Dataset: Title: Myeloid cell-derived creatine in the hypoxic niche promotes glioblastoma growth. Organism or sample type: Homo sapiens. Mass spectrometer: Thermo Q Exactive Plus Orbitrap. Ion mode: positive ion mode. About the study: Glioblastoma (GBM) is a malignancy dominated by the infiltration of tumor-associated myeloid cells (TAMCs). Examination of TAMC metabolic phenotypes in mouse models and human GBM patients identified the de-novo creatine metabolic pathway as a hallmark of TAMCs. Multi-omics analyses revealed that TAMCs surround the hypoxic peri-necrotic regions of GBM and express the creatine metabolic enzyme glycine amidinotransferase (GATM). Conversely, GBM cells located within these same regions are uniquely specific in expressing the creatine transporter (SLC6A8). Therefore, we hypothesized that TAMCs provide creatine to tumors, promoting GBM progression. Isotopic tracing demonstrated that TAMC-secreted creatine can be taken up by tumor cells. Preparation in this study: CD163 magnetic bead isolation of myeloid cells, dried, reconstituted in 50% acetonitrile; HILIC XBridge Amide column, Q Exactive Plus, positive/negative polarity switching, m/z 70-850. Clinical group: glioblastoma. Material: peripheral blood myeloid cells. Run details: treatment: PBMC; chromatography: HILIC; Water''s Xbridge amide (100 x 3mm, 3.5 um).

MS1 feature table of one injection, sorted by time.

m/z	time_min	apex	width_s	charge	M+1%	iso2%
160.1162	13.45	2.0e4	85	-	-	-
542.8638	13.45	1.7e4	12	-	-	-
85.0760	13.45	1.5e4	22	-	-	-
150.1125	13.45	1.1e4	20	-	-	-
437.0429	13.49	2.3e4	58	-	-	-
395.8923	13.49	2.3e4	87	-	-	-
126.0914	13.49	1.4e4	48	-	-	-
133.0761	13.49	1.4e4	12	-	-	-
332.8845	13.49	1.1e4	14	-	-	-
164.0820	13.49	1.0e4	32	-	-	-
133.1335	13.52	7.4e4	34	-	-	-
89.0708	13.52	3.1e4	16	-	-	-
261.9854	13.55	2.8e4	32	-	-	-
152.1281	13.55	1.6e4	10	-	-	-
115.0948	13.55	1.6e4	83	-	-	-
189.1791	13.55	1.4e4	67	-	-	-
433.2836	13.55	1.4e4	24	-	-	-
596.4359	13.55	1.4e4	58	-	-	-
190.1074	13.55	1.3e4	14	-	-	-
457.3038	13.55	1.1e4	20	-	-	-
60.0447	13.59	4.2e5	220	-	-	-
74.0601	13.59	2.4e5	10	-	-	-
341.2180	13.59	1.7e4	73	-	-	-
359.9618	13.59	1.7e4	20	-	-	-
194.1289	13.59	1.6e4	50	-	-	-
83.0691	13.59	1.1e4	20	-	-	-
205.0349	13.62	1.2e5	40	-	-	-
344.0586	13.62	6.8e4	8	-	-	-
598.0678	13.62	6.1e4	8	-	-	-
479.9209	13.62	2.4e4	42	-	-	-
87.0553	13.62	2.0e4	212	-	-	-
322.0767	13.66	2.2e5	10	-	-	-
317.0558	13.66	5.0e4	290	-	-	-
404.0253	13.66	2.5e4	22	-	-	-
283.1751	13.66	1.9e4	91	-	-	-
79.0417	13.66	1.8e4	192	-	-	-
183.0529	13.66	1.6e4	20	-	-	-
82.0263	13.66	1.4e4	28	-	-	-
313.8903	13.66	1.3e4	18	-	-	-
501.9034	13.66	1.2e4	10	-	-	-
